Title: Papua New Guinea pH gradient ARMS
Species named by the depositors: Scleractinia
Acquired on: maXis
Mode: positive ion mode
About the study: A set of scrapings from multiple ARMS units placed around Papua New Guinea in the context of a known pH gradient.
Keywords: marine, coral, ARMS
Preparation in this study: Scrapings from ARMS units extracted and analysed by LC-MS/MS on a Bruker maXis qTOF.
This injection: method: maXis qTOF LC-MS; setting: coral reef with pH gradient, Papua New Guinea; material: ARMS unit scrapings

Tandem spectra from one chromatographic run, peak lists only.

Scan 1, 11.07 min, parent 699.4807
{"peaks": [[77.0943,0.050],[158.9655,0.221],[159.9682,0.049],[161.9705,0.041],[199.1577,0.042],[226.9497,1.000],[227.9500,0.040],[291.3016,0.044],[294.9380,0.109],[295.9464,0.037],[299.9243,0.050],[307.1537,0.037],[310.1082,0.046],[332.0784,0.041],[333.0893,0.040],[336.9286,0.048],[354.9204,0.040],[362.9255,0.187],[399.2765,0.046],[420.8934,0.040],[430.9110,0.113],[431.9212,0.036],[498.9237,0.059],[613.4410,0.063],[614.4448,0.059],[615.4539,0.047],[696.6005,0.055],[699.4771,0.726]]}

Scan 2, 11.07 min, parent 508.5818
{"peaks": [[148.9460,0.040],[158.9616,0.049],[226.9460,0.033],[238.9495,0.021],[242.2836,0.021],[242.9159,0.025],[245.2261,0.032],[252.8821,0.016],[257.3015,0.044],[260.1987,0.026],[268.3027,0.045],[270.3138,0.023],[278.2745,0.037],[298.9153,0.026],[372.2274,0.028],[376.2198,0.025],[393.9574,0.028],[420.3296,0.031],[460.2891,0.033],[465.3762,0.030],[492.5296,0.035],[506.1244,0.013],[506.3348,0.037],[506.4244,0.025],[506.5666,0.035],[508.5810,1.000]]}

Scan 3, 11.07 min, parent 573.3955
{"peaks": [[100.9208,0.053],[137.0549,0.075],[158.9604,0.089],[172.9794,0.053],[177.1662,0.083],[200.9452,0.053],[201.9508,0.051],[226.9518,0.107],[242.9216,0.062],[243.9437,0.063],[282.2727,0.054],[301.2113,0.071],[313.2105,0.059],[353.2838,0.078],[371.2911,0.052],[379.1710,0.072],[379.9232,0.059],[444.2654,0.056],[472.9236,0.051],[488.8220,0.070],[529.1341,0.069],[550.8321,0.070],[555.3912,0.132],[556.3832,0.100],[558.3921,0.066],[570.2967,0.056],[570.5011,0.061],[573.3964,1.000]]}

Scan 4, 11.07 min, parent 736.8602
{"peaks": [[120.9891,0.154],[158.9598,0.331],[159.9682,0.138],[226.9497,1.000],[294.9417,0.299],[362.9276,0.531],[363.9174,0.190],[364.9297,0.199],[371.2796,0.141],[400.9006,0.190],[401.9254,0.161],[430.9085,0.543],[430.9722,0.219],[465.3885,0.154],[472.9106,0.158],[498.9036,0.270],[514.8658,0.158],[559.3942,0.203],[566.8883,0.270],[576.3152,0.154],[600.5002,0.212],[634.9155,0.145],[656.5734,0.148],[669.5335,0.141],[694.8209,0.158],[702.8596,0.238],[722.8654,0.151],[734.5610,0.174]]}

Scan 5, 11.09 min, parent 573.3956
{"peaks": [[158.9676,0.096],[161.1280,0.114],[174.9321,0.122],[177.0443,0.144],[177.0866,0.089],[199.0256,0.108],[205.0822,0.083],[216.9263,0.108],[226.9524,0.185],[243.9396,0.114],[265.9644,0.104],[304.9739,0.085],[320.2159,0.116],[329.0621,0.110],[341.2418,0.106],[345.2498,0.094],[362.9417,0.087],[371.1643,0.102],[443.2550,0.159],[444.2567,0.093],[461.2884,0.136],[462.2698,0.144],[475.2849,0.098],[529.4130,0.100],[553.5301,0.085],[555.3873,0.093],[571.5028,0.138],[573.3944,1.000]]}

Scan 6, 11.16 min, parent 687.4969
{"peaks": [[135.0409,0.120],[158.9682,0.226],[161.0973,0.122],[193.0814,0.127],[226.9485,0.506],[226.9813,0.125],[265.9609,0.497],[271.0897,0.146],[300.8996,0.139],[301.0135,0.134],[313.0334,0.129],[327.2335,0.226],[352.9012,0.113],[362.9169,0.186],[384.2596,0.141],[404.9164,0.188],[413.2545,0.144],[430.9115,0.219],[437.1822,0.139],[465.2238,0.136],[472.9125,0.172],[498.8995,0.120],[540.9216,0.127],[551.2695,0.127],[684.5531,0.216],[685.4025,0.165],[685.4385,0.508],[687.4915,1.000]]}

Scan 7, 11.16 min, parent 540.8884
{"peaks": [[90.9781,0.172],[108.0867,0.150],[123.1170,0.188],[129.0677,0.131],[129.9850,0.293],[158.9626,0.548],[174.9396,0.140],[189.0841,0.175],[197.9740,0.156],[200.9499,1.000],[208.1225,0.185],[212.1441,0.156],[225.1530,0.150],[226.9457,0.233],[240.1007,0.143],[243.9388,0.172],[261.1715,0.137],[264.2635,0.223],[268.9999,0.162],[285.2421,0.207],[295.2234,0.198],[336.9056,0.162],[389.3166,0.166],[407.1238,0.150],[416.9200,0.137],[442.3030,0.194],[499.3801,0.169],[538.5861,0.140]]}

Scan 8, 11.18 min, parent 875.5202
{"peaks": [[147.9973,0.119],[158.9644,0.189],[226.9488,0.534],[227.9566,0.162],[260.0949,0.110],[263.9123,0.106],[294.9338,0.231],[362.9239,0.351],[364.9320,0.139],[396.9043,0.137],[401.9346,0.127],[420.9157,0.125],[430.9043,0.312],[437.1924,0.104],[469.9303,0.179],[470.9416,0.102],[498.9033,0.143],[566.9002,0.206],[605.3508,0.162],[634.8698,0.135],[702.8622,0.206],[739.1879,0.172],[770.8448,0.116],[803.5724,0.195],[807.6185,0.110],[859.5908,0.102],[873.6516,0.102],[875.5181,1.000]]}

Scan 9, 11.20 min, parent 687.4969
{"peaks": [[129.9951,0.198],[158.9762,0.174],[164.1542,0.157],[197.9876,0.154],[200.9702,0.143],[226.9666,1.000],[265.9866,0.154],[280.0065,0.192],[327.2534,0.148],[336.9635,0.183],[354.9420,0.143],[362.9587,0.233],[371.2602,0.183],[383.2839,0.276],[384.2754,0.154],[385.2996,0.160],[405.0647,0.137],[430.9437,0.236],[494.6007,0.137],[540.9445,0.157],[551.4566,0.163],[614.9547,0.145],[616.5779,0.151],[619.5632,0.215],[645.4197,0.148],[651.4456,0.143],[685.4909,0.416],[685.6681,0.151]]}

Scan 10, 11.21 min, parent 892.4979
{"peaks": [[150.1386,0.201],[158.9793,0.367],[226.9668,1.000],[271.0014,0.180],[279.1812,0.218],[336.9534,0.221],[349.2617,0.160],[349.9427,0.160],[362.9538,0.428],[367.0804,0.163],[393.3184,0.156],[404.9526,0.153],[430.9392,0.231],[468.3121,0.191],[476.0188,0.167],[514.9333,0.180],[540.9371,0.153],[605.9461,0.167],[608.9207,0.313],[611.4826,0.231],[617.1234,0.153],[624.8970,0.160],[651.9435,0.177],[673.9421,0.160],[692.8856,0.160],[741.9324,0.191],[844.2472,0.191],[890.7991,0.221]]}

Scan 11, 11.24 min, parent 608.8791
{"peaks": [[129.9936,0.180],[135.0132,0.196],[158.9757,0.145],[171.1345,0.158],[186.1394,0.116],[197.9905,0.187],[198.9687,0.161],[200.9660,1.000],[201.9733,0.141],[202.9724,0.119],[226.9645,0.421],[242.9386,0.183],[243.9540,0.122],[265.9773,0.190],[268.9699,0.203],[298.2997,0.141],[300.2415,0.161],[310.9608,0.135],[321.0153,0.135],[322.1896,0.122],[336.9534,0.254],[359.1347,0.122],[421.2453,0.141],[437.2770,0.132],[510.3425,0.161],[592.9059,0.141],[605.5142,0.119],[606.3716,0.222]]}

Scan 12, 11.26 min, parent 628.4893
{"peaks": [[158.9625,0.116],[174.1292,0.152],[211.1532,0.114],[218.9168,0.107],[221.1122,0.105],[226.8517,0.139],[226.9467,0.239],[227.9471,0.141],[228.9578,0.114],[242.9206,0.116],[292.2720,0.116],[294.9422,0.132],[300.2982,0.123],[335.2514,0.116],[351.1712,0.119],[356.3406,0.116],[362.9239,0.114],[434.9241,0.143],[440.3324,0.121],[495.5787,0.139],[504.8683,0.121],[522.5362,0.121],[558.3462,0.136],[558.4816,0.116],[560.4975,1.000],[561.5005,0.729],[563.4834,0.286],[594.5662,0.110]]}

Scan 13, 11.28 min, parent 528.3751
{"peaks": [[119.0833,0.399],[131.0841,0.208],[133.0992,1.000],[134.1015,0.387],[145.0953,0.222],[157.0969,0.461],[171.1125,0.508],[172.1198,0.193],[173.1298,0.558],[183.1108,0.212],[185.1296,0.360],[194.1028,0.204],[196.1221,0.230],[197.1297,0.173],[199.1450,0.212],[207.1099,0.191],[209.1275,0.422],[210.1295,0.294],[211.1472,0.358],[216.9272,0.288],[221.1270,0.185],[223.1485,0.261],[235.1423,0.438],[237.1587,0.379],[249.1574,0.233],[250.1692,0.206],[251.1820,0.222],[263.1737,0.327]]}

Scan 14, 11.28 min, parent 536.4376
{"peaks": [[121.0993,0.133],[123.1141,0.488],[129.9854,0.348],[143.0821,0.250],[145.0992,0.217],[147.1131,0.147],[158.0976,0.137],[158.9602,0.408],[173.1289,0.122],[183.1784,0.128],[185.1291,0.265],[197.1288,0.261],[198.1374,0.131],[233.1236,0.126],[235.1884,0.118],[239.1713,0.180],[252.2663,0.222],[264.2682,1.000],[265.1485,0.133],[265.2685,0.203],[282.2770,0.373],[321.2482,0.130],[333.2598,0.161],[444.3661,0.130],[445.3670,0.190],[469.3703,0.133],[534.3632,0.118],[536.4355,0.215]]}

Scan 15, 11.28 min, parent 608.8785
{"peaks": [[121.0958,0.170],[129.9871,0.232],[133.0969,0.154],[176.1549,0.177],[193.1183,0.180],[197.1285,0.154],[197.9750,0.277],[200.9507,1.000],[226.9469,0.666],[227.9556,0.174],[237.1121,0.167],[265.2782,0.199],[265.9598,0.273],[266.9697,0.174],[268.9276,0.177],[270.9713,0.280],[286.2441,0.167],[337.9155,0.187],[340.9132,0.154],[351.2762,0.161],[361.1926,0.174],[362.9497,0.161],[370.2316,0.170],[447.9244,0.158],[540.3468,0.222],[606.4374,0.170],[606.4766,0.273],[607.3101,0.167]]}

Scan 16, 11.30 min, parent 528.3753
{"peaks": [[105.0722,0.283],[133.0998,1.000],[134.1105,0.353],[144.0869,0.249],[145.0981,0.372],[155.0801,0.331],[157.0996,0.616],[158.1056,0.266],[158.9604,0.239],[159.1150,0.246],[169.0967,0.263],[170.1100,0.232],[171.1152,0.447],[173.1299,0.461],[174.1357,0.309],[183.1116,0.227],[185.1288,0.331],[195.1130,0.249],[197.1284,0.570],[199.1435,0.418],[209.1301,0.483],[210.1411,0.271],[211.1450,0.343],[235.1474,0.237],[248.1556,0.341],[250.1652,0.225],[301.1905,0.292],[303.2108,0.217]]}

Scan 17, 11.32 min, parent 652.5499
{"peaks": [[106.9477,0.178],[125.0145,0.086],[129.9828,0.106],[158.9591,0.163],[185.1315,0.093],[200.9474,0.099],[226.9480,1.000],[227.9541,0.104],[243.9376,0.174],[244.9886,0.088],[286.1303,0.086],[294.9443,0.097],[305.2340,0.090],[311.0157,0.093],[326.2263,0.086],[334.0661,0.092],[336.9212,0.108],[338.9326,0.104],[342.8533,0.101],[362.9214,0.146],[406.9071,0.088],[533.3390,0.084],[533.8401,0.082],[584.4692,0.093],[586.5110,0.114],[649.3907,0.082],[649.4415,0.086],[652.5430,0.421]]}

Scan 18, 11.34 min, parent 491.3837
{"peaks": [[148.9311,0.071],[153.0344,0.048],[158.9597,0.097],[172.0458,0.068],[193.1175,0.061],[200.9362,0.040],[207.1391,0.080],[216.9219,0.066],[218.9197,0.047],[226.9534,0.081],[285.1011,0.057],[293.1728,0.076],[300.9067,0.056],[311.3423,0.048],[377.2812,0.054],[391.1869,0.081],[422.2607,0.050],[450.3339,0.068],[488.2666,0.063],[489.3666,0.028],[489.5251,0.027],[489.6572,0.043],[491.3820,1.000]]}

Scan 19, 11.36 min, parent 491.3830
{"peaks": [[128.9571,0.036],[158.9626,0.054],[172.0406,0.057],[216.9147,0.034],[218.9139,0.043],[226.2146,0.041],[226.9396,0.046],[230.9257,0.054],[238.1006,0.056],[242.2818,0.046],[251.1355,0.057],[355.1409,0.039],[357.1428,0.031],[416.2015,0.035],[433.2218,0.051],[433.3171,0.019],[449.2704,0.038],[477.4910,0.039],[484.9828,0.027],[485.1625,0.020],[487.7743,0.024],[489.3073,0.037],[489.4284,0.039],[489.4592,0.055],[491.3793,1.000]]}

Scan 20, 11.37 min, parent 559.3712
{"peaks": [[117.0699,0.073],[145.0992,0.095],[147.1151,0.108],[157.0962,0.068],[158.9665,0.082],[172.9764,0.095],[200.9589,0.086],[216.9190,0.094],[218.9186,0.129],[226.9484,0.163],[229.2721,0.086],[230.9234,0.076],[237.1588,0.081],[252.1837,0.065],[263.1729,0.079],[265.9536,0.084],[290.2048,0.071],[294.9366,0.071],[298.9113,0.071],[323.2248,0.087],[357.1428,0.087],[463.2347,0.084],[470.3725,0.082],[491.3804,1.000],[492.3830,0.498],[526.4171,0.071],[557.4366,0.197],[559.3648,0.079]]}

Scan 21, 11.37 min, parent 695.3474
{"peaks": [[129.9806,0.132],[158.9638,0.258],[201.9532,0.162],[216.9198,0.223],[218.9219,0.256],[220.9297,0.159],[226.9486,0.676],[236.1515,0.157],[277.1694,0.146],[294.9374,0.140],[310.9983,0.132],[311.3073,0.168],[348.2734,0.162],[352.9012,0.129],[362.9280,0.209],[420.8852,0.165],[421.8970,0.220],[425.1449,0.225],[491.3829,1.000],[492.3811,0.376],[492.4535,0.146],[493.3835,0.278],[502.8690,0.250],[527.2440,0.132],[559.3582,0.275],[627.3552,0.190],[629.3736,0.140],[692.4713,0.162]]}

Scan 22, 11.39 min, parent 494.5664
{"peaks": [[124.0527,0.053],[156.9836,0.029],[161.1263,0.064],[185.0201,0.058],[226.9451,0.047],[234.1763,0.042],[235.1946,0.038],[241.9140,0.023],[242.2887,0.044],[249.1079,0.062],[254.2411,0.036],[262.2601,0.056],[263.2271,0.051],[270.3155,0.046],[286.3149,0.029],[292.2555,0.044],[319.9868,0.037],[336.7955,0.030],[359.3116,0.041],[466.4037,0.044],[467.3892,0.027],[491.0179,0.052],[491.3837,0.230],[491.4937,0.030],[492.3823,0.179],[492.5892,0.022],[492.8896,0.030],[494.5604,1.000]]}

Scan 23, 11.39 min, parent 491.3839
{"peaks": [[119.0807,0.134],[141.9588,0.107],[158.9593,0.116],[172.0492,0.139],[176.9668,0.107],[200.9442,0.109],[218.9192,0.123],[220.0485,0.042],[223.1801,0.039],[226.9553,0.299],[230.9259,0.139],[247.0734,0.037],[251.9650,0.104],[258.1629,0.120],[270.3068,0.107],[298.9208,0.090],[299.9092,0.127],[309.2907,0.095],[315.1140,0.148],[357.1457,0.107],[359.2173,0.102],[395.3160,0.130],[418.3836,0.111],[421.2421,0.079],[489.3612,0.100],[491.3779,1.000]]}

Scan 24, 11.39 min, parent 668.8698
{"peaks": [[158.9626,0.357],[226.9479,1.000],[227.9505,0.126],[265.9627,0.112],[283.2017,0.146],[311.2889,0.117],[326.9147,0.133],[329.0067,0.121],[342.3112,0.121],[362.9265,0.520],[363.9187,0.112],[395.8857,0.110],[412.9020,0.117],[430.9110,0.362],[432.9184,0.112],[444.1082,0.110],[464.8755,0.149],[498.8954,0.181],[533.3525,0.126],[535.4589,0.135],[536.4357,0.172],[555.4775,0.135],[566.8862,0.156],[598.5129,0.151],[599.4587,0.190],[601.3349,0.183],[621.6862,0.112],[665.4838,0.114]]}

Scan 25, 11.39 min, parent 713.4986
{"peaks": [[158.9625,0.166],[218.9192,0.182],[226.9478,0.391],[239.1268,0.163],[244.9445,0.173],[266.9828,0.189],[276.9303,0.222],[312.3010,0.173],[315.2023,0.189],[326.8911,0.195],[332.0895,0.179],[348.2243,0.176],[362.9239,0.215],[379.9176,0.156],[411.3223,0.156],[413.2984,0.163],[430.9165,0.280],[432.1113,0.173],[491.3796,0.251],[510.8432,0.163],[511.0546,0.182],[552.9101,0.173],[577.3909,0.156],[601.3464,0.182],[642.5206,0.173],[643.5148,0.218],[711.4186,0.254],[713.4904,1.000]]}

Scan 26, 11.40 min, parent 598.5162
{"peaks": [[121.1155,0.141],[125.0433,0.134],[158.9622,0.328],[200.9442,0.112],[218.9163,0.096],[224.0878,0.103],[226.9487,1.000],[230.9229,0.103],[242.9148,0.103],[243.9333,0.141],[265.1973,0.124],[311.2803,0.148],[313.3606,0.208],[324.3245,0.150],[342.3296,0.122],[352.8896,0.112],[356.9952,0.098],[362.9222,0.382],[364.2744,0.129],[430.9022,0.166],[430.9826,0.110],[465.3649,0.145],[481.3376,0.098],[491.3765,0.117],[535.4129,0.098],[554.4836,0.098],[596.4468,0.110],[598.5139,0.960]]}

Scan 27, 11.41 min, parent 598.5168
{"peaks": [[125.9359,0.089],[158.9627,0.383],[190.0443,0.096],[218.9297,0.114],[226.9495,1.000],[227.9522,0.173],[228.9599,0.069],[242.9228,0.080],[258.9026,0.074],[264.1857,0.103],[270.9767,0.073],[289.1528,0.094],[295.9574,0.107],[324.3257,0.085],[325.2045,0.066],[326.8850,0.069],[328.9938,0.076],[329.2330,0.097],[362.9214,0.199],[363.9390,0.108],[465.3647,0.066],[491.3568,0.069],[492.3993,0.082],[494.5692,0.065],[595.4794,0.083],[596.3879,0.065],[596.5900,0.088],[598.5192,0.699]]}

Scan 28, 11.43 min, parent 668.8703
{"peaks": [[90.9737,0.136],[129.9937,0.101],[158.9644,0.198],[159.9650,0.145],[226.9533,1.000],[294.9362,0.228],[362.9332,0.424],[381.3020,0.104],[393.9145,0.127],[394.8868,0.143],[415.2494,0.120],[425.3558,0.161],[430.9112,0.495],[463.9180,0.122],[465.2306,0.104],[498.9051,0.532],[501.9345,0.152],[534.9932,0.111],[566.9029,0.288],[598.5310,0.143],[599.4054,0.147],[599.5245,0.212],[602.3960,0.136],[634.8931,0.182],[636.8781,0.127],[665.5059,0.127],[665.9207,0.124],[666.5610,0.182]]}

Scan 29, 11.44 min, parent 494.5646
{"peaks": [[140.9622,0.077],[158.9634,0.194],[185.1422,0.059],[226.2236,0.069],[226.9540,0.128],[243.2911,0.057],[251.0506,0.049],[262.2505,0.107],[262.2563,0.102],[270.3173,0.060],[344.2562,0.084],[345.2466,0.065],[347.2612,0.069],[352.6933,0.049],[363.1756,0.055],[450.5175,0.056],[450.8640,0.066],[488.0578,0.027],[491.5816,0.032],[492.3842,0.069],[494.5689,1.000]]}

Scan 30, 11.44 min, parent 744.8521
{"peaks": [[106.1337,0.154],[135.0036,0.115],[158.9622,0.212],[174.9395,0.165],[226.9496,0.461],[244.9703,0.128],[265.9606,0.516],[294.9406,0.134],[312.9113,0.131],[336.9291,0.264],[362.9318,0.165],[381.2865,0.131],[401.9365,0.220],[402.9241,0.128],[404.9199,0.291],[405.9441,0.118],[406.9570,0.186],[430.9234,0.238],[433.2898,0.134],[469.9258,0.259],[472.9082,1.000],[474.9176,0.139],[474.9480,0.147],[537.9296,0.118],[540.8875,0.141],[542.9402,0.162],[575.8632,0.128],[744.8591,0.165]]}

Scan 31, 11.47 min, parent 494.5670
{"peaks": [[158.9643,0.160],[216.9273,0.061],[226.9504,0.087],[233.0357,0.067],[237.1552,0.069],[242.2826,0.062],[270.3071,0.072],[294.1030,0.058],[320.1407,0.070],[355.8503,0.052],[363.7856,0.066],[426.2911,0.102],[426.6980,0.059],[427.3561,0.056],[463.6982,0.030],[468.4158,0.067],[485.9485,0.063],[488.2941,0.037],[491.9423,0.041],[492.2999,0.048],[492.3794,0.047],[492.4191,0.088],[492.6002,0.045],[494.5703,1.000]]}

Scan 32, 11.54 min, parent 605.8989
{"peaks": [[106.9480,0.144],[129.9858,0.174],[150.1239,0.120],[158.9625,0.159],[197.9707,0.168],[200.9514,0.682],[221.9638,0.138],[226.9486,0.964],[230.9239,0.141],[230.9511,0.144],[243.9406,0.180],[260.1345,0.144],[265.9596,1.000],[266.9591,0.147],[268.9551,0.120],[305.1723,0.147],[307.9460,0.150],[323.1969,0.132],[324.1959,0.153],[336.9264,0.300],[367.0123,0.126],[413.3004,0.123],[430.9268,0.129],[502.2767,0.165],[524.9262,0.147],[573.3330,0.168],[603.3997,0.180],[603.5105,0.144]]}

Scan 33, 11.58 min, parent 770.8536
{"peaks": [[158.9625,0.143],[197.9676,0.030],[216.9271,0.031],[226.9489,1.000],[227.9529,0.029],[242.9208,0.058],[245.8922,0.029],[265.9560,0.032],[277.0857,0.033],[294.9371,0.117],[295.9413,0.029],[362.9236,0.654],[362.9686,0.032],[363.2492,0.035],[363.9237,0.081],[430.9107,0.407],[432.9118,0.032],[459.4117,0.030],[498.8996,0.100],[541.2676,0.030],[559.8620,0.033],[566.8857,0.049],[634.8600,0.029],[676.4482,0.040],[699.4623,0.045],[700.4672,0.029],[701.4520,0.029],[768.7328,0.030]]}

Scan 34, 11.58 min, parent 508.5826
{"peaks": [[129.9870,0.046],[158.9607,0.053],[163.9410,0.080],[167.1366,0.035],[199.1313,0.039],[200.9497,0.107],[226.9508,0.097],[236.9803,0.046],[238.9482,0.047],[241.9633,0.030],[242.9208,0.040],[243.9393,0.055],[256.2891,0.035],[271.7088,0.055],[298.9206,0.028],[301.1959,0.034],[305.0698,0.028],[371.1281,0.028],[371.1629,0.029],[371.2124,0.029],[377.2260,0.038],[405.9070,0.064],[445.3627,0.035],[469.3270,0.044],[496.2041,0.036],[498.8987,0.034],[506.3052,0.048],[508.5769,1.000]]}

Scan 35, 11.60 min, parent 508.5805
{"peaks": [[129.9830,0.074],[158.9636,0.086],[193.0763,0.143],[200.9450,0.037],[219.0614,0.064],[226.9008,0.064],[226.9571,0.056],[230.9218,0.073],[242.9126,0.064],[261.0273,0.076],[270.3077,0.135],[270.3405,0.031],[310.9214,0.056],[373.3260,0.061],[443.3426,0.064],[487.2212,0.076],[490.5435,0.070],[502.5661,0.068],[505.2601,0.088],[505.3329,0.095],[505.4972,0.036],[506.3701,0.031],[506.5538,0.053],[506.8046,0.040],[506.9973,0.048],[508.5808,1.000]]}

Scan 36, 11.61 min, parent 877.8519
{"peaks": [[158.9605,0.166],[200.9450,0.150],[226.9470,1.000],[226.9818,0.188],[242.9157,0.146],[265.9644,0.283],[336.9284,0.328],[362.9201,0.592],[400.0320,0.159],[401.9353,0.287],[404.9239,0.405],[430.9049,0.328],[440.9405,0.162],[469.9344,0.405],[472.8995,0.363],[498.9064,0.223],[508.5759,0.166],[515.8737,0.188],[540.8860,0.449],[556.8594,0.159],[567.8795,0.178],[601.8416,0.172],[608.8870,0.194],[625.5550,0.178],[635.8761,0.156],[675.1836,0.178],[703.8568,0.210],[812.5716,0.204]]}

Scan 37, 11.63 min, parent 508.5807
{"peaks": [[132.1001,0.084],[158.9608,0.067],[175.9530,0.046],[197.9805,0.071],[216.9085,0.059],[225.8568,0.058],[226.9516,0.070],[227.8592,0.053],[254.2499,0.046],[256.3073,0.074],[298.9095,0.042],[304.2527,0.071],[308.8558,0.044],[319.1462,0.059],[367.0059,0.055],[381.1824,0.063],[392.4355,0.027],[472.0340,0.040],[473.3018,0.062],[477.2805,0.051],[487.3112,0.065],[505.2892,0.030],[508.5826,1.000]]}

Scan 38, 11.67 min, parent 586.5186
{"peaks": [[129.9907,0.151],[135.0560,0.144],[158.9623,0.390],[160.9674,0.131],[167.0767,0.136],[199.0549,0.126],[200.9510,0.222],[226.9508,0.904],[242.9240,0.161],[243.9420,0.151],[244.9128,0.176],[264.9343,0.136],[265.9640,0.134],[267.1742,0.136],[291.1979,0.149],[310.9973,0.141],[336.9307,0.323],[362.9309,0.169],[381.2882,0.146],[396.2740,0.134],[396.8922,0.149],[404.9177,0.134],[443.2509,0.227],[515.2933,0.141],[515.4875,0.139],[551.4520,0.126],[583.3392,0.131],[586.5175,1.000]]}

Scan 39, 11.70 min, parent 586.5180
{"peaks": [[107.9615,0.159],[111.0436,0.246],[129.9914,0.203],[145.1028,0.250],[158.9657,0.156],[175.9534,0.395],[193.1329,0.156],[200.9473,0.348],[202.9827,0.199],[203.0990,0.163],[226.9470,0.790],[227.9559,0.163],[243.9374,0.315],[244.9813,0.243],[245.9292,0.257],[273.1835,0.149],[301.2096,0.188],[336.9230,0.149],[353.2984,0.188],[383.0468,0.199],[395.9016,0.192],[404.9098,0.156],[443.2655,0.377],[555.3890,0.366],[556.3633,0.214],[556.3913,0.232],[583.4738,0.156],[586.5190,1.000]]}

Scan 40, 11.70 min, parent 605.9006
{"peaks": [[106.9486,0.139],[129.9873,0.298],[158.9607,0.336],[164.9229,0.120],[171.1191,0.142],[197.9731,0.168],[198.9960,0.159],[200.9499,1.000],[200.9762,0.154],[226.9515,0.865],[227.9577,0.123],[264.2616,0.147],[265.9614,0.365],[278.2884,0.173],[279.2763,0.139],[294.9566,0.125],[335.9996,0.118],[336.9370,0.144],[362.9195,0.127],[379.9215,0.132],[392.8899,0.135],[398.8653,0.130],[421.2138,0.132],[447.9004,0.127],[521.5103,0.130],[540.8570,0.127],[564.4171,0.108],[603.3890,0.204]]}

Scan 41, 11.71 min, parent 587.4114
{"peaks": [[90.9770,0.039],[129.9831,0.045],[158.9627,0.160],[197.9810,0.036],[200.9506,0.054],[226.9495,0.121],[255.1621,0.068],[265.9660,0.071],[267.9635,0.036],[268.1901,0.045],[270.9774,0.045],[293.2086,0.036],[309.1119,0.044],[336.9255,0.036],[354.2957,0.086],[379.9292,0.050],[404.9137,0.046],[443.2548,0.110],[444.2469,0.071],[445.2543,0.036],[452.7227,0.053],[556.3884,0.118],[557.4095,0.049],[569.4970,0.036],[585.3935,0.048],[585.4730,0.054],[585.5427,0.042],[587.4147,1.000]]}

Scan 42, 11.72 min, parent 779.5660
{"peaks": [[106.9465,0.104],[150.1223,0.098],[158.9600,0.119],[159.9691,0.125],[226.9512,0.102],[265.9644,0.348],[294.9330,0.108],[304.9828,0.112],[355.9993,0.098],[362.9266,0.092],[370.8907,0.117],[378.0733,0.098],[430.9196,0.115],[437.1736,0.108],[443.9408,0.112],[462.8657,0.119],[497.3131,0.092],[510.9609,0.137],[523.3309,0.162],[570.8609,0.123],[579.8978,0.092],[589.5322,0.108],[596.0690,0.094],[614.2516,0.100],[709.5807,0.094],[725.4455,0.092],[777.9119,0.121],[779.5660,1.000]]}

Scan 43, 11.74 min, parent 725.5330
{"peaks": [[129.9872,0.149],[136.1150,0.130],[158.9644,0.104],[226.9495,0.412],[246.9258,0.096],[265.9651,0.187],[267.9684,0.123],[294.9341,0.106],[317.9001,0.100],[318.1530,0.106],[332.0871,0.140],[333.9561,0.093],[336.9211,0.214],[345.1631,0.108],[404.9005,0.106],[429.2277,0.212],[430.2308,0.142],[467.3552,0.115],[522.2666,0.170],[522.6288,0.106],[523.6121,0.096],[540.8867,0.098],[584.8686,0.140],[591.4279,0.142],[658.5009,0.115],[721.4574,0.110],[723.9453,0.108],[725.5375,1.000]]}

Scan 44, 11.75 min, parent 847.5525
{"peaks": [[200.9477,0.101],[226.9516,0.175],[242.9205,0.101],[265.9589,0.114],[276.9264,0.089],[291.1537,0.091],[294.9535,0.122],[401.9487,0.095],[404.9149,0.167],[430.9199,0.207],[440.9508,0.103],[446.4350,0.097],[446.8683,0.114],[514.8641,0.097],[537.2975,0.101],[568.9081,0.086],[574.4995,0.095],[702.8638,0.099],[719.8439,0.101],[779.5677,1.000],[780.5726,0.483],[781.5761,0.154],[782.6036,0.087],[787.8514,0.131],[801.5587,0.165],[802.5181,0.086],[843.6392,0.141],[844.5297,0.087]]}

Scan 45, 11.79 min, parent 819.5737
{"peaks": [[123.0383,0.072],[139.0373,0.070],[197.9692,0.064],[205.1205,0.063],[205.1713,0.072],[226.9519,0.135],[242.9229,0.076],[266.9621,0.075],[283.2019,0.159],[300.2528,0.080],[311.2264,0.092],[339.2294,0.072],[340.2318,0.125],[341.2365,0.074],[357.2123,0.078],[415.2776,0.294],[416.2890,0.160],[427.2820,1.000],[427.3577,0.065],[428.2847,0.390],[429.2732,0.069],[521.3907,0.069],[611.5451,0.072],[638.8682,0.086],[640.6200,0.064],[649.5010,0.065],[753.5605,0.074],[819.5824,0.143]]}

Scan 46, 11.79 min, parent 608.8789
{"peaks": [[195.1011,0.142],[200.9520,1.000],[226.9494,0.224],[242.9226,0.174],[250.2545,0.189],[264.2596,0.166],[265.2677,0.140],[265.9611,0.279],[268.9428,0.186],[270.9751,0.291],[282.2740,0.151],[294.9381,0.157],[310.9052,0.160],[336.9268,0.419],[337.9350,0.166],[339.0554,0.169],[379.9127,0.151],[401.9266,0.151],[404.9095,0.523],[472.9146,0.209],[473.9210,0.174],[541.2999,0.160],[590.5861,0.244],[590.6378,0.180],[606.4373,0.157],[606.5108,0.169],[606.8785,0.174],[607.2757,0.148]]}

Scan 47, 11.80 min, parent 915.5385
{"peaks": [[158.9604,0.386],[216.9172,0.178],[226.9499,0.819],[227.9552,0.318],[256.9671,0.146],[265.9647,0.150],[294.9303,0.371],[312.9051,0.174],[404.9126,0.296],[422.8726,0.165],[430.9047,0.240],[439.8898,0.156],[474.9787,0.156],[498.9042,0.190],[509.9388,0.215],[522.5957,0.174],[538.9780,0.165],[566.8866,0.153],[573.8352,0.156],[582.8571,0.215],[702.8621,0.162],[736.7980,0.156],[754.5142,0.150],[779.5619,0.826],[780.5612,1.000],[854.8130,0.146],[855.8257,0.159],[913.6109,0.171]]}

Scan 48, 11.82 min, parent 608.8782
{"peaks": [[158.9639,0.229],[197.9633,0.122],[200.9514,0.654],[226.9486,0.385],[242.9256,0.145],[250.1691,0.140],[264.2653,0.154],[265.9559,0.159],[267.9609,0.110],[269.1219,0.107],[276.9187,0.107],[291.1288,0.110],[304.9677,0.115],[310.9293,0.124],[336.9258,1.000],[337.1556,0.110],[362.9164,0.311],[363.2782,0.112],[379.9121,0.110],[401.9349,0.145],[404.9141,0.248],[425.2695,0.135],[515.8741,0.115],[566.8854,0.140],[572.0717,0.147],[590.5911,0.311],[606.4805,0.156],[606.5504,0.143]]}

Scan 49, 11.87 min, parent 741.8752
{"peaks": [[158.9615,0.349],[174.9320,0.169],[200.9522,0.302],[226.9495,1.000],[237.9595,0.176],[242.9252,0.196],[265.9574,0.658],[277.3286,0.183],[294.9453,0.163],[303.2072,0.163],[333.9437,0.199],[336.9297,0.262],[359.1693,0.229],[362.9185,0.269],[370.3592,0.146],[401.9356,0.279],[404.9173,0.292],[430.9118,0.169],[431.2195,0.176],[431.9058,0.146],[441.3792,0.159],[465.2332,0.206],[472.8921,0.176],[498.9007,0.150],[502.0886,0.176],[526.9335,0.203],[685.4140,0.206],[739.6226,0.156]]}

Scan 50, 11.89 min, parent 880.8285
{"peaks": [[158.9599,0.126],[174.9291,0.093],[203.0320,0.114],[214.1024,0.107],[217.1042,1.000],[217.1622,0.102],[218.1064,0.092],[219.1110,0.097],[226.9495,0.548],[337.9329,0.086],[362.9210,0.156],[430.9082,0.294],[431.9175,0.099],[469.9250,0.147],[472.8991,0.135],[498.9008,0.142],[537.8991,0.133],[544.9375,0.100],[566.8972,0.147],[605.8936,0.116],[608.8772,0.254],[635.8848,0.111],[647.5406,0.111],[673.8917,0.130],[678.9521,0.088],[741.8748,0.107],[744.8531,0.099],[878.6300,0.111]]}

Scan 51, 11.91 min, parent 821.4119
{"peaks": [[155.1516,0.091],[157.0838,0.095],[158.9659,0.093],[161.1048,0.118],[226.9547,0.347],[260.0868,0.112],[265.9482,0.101],[298.9161,0.093],[362.9274,0.214],[401.9351,0.102],[404.9331,0.118],[414.8654,0.108],[427.2816,0.178],[430.9280,0.101],[434.8957,0.093],[482.9373,0.093],[511.9194,0.106],[532.8793,0.108],[537.9172,0.104],[537.9495,0.116],[564.3981,0.097],[634.8774,0.097],[660.5919,0.093],[685.4435,1.000],[686.4476,0.497],[687.4548,0.148],[705.4999,0.101],[753.6154,0.097]]}
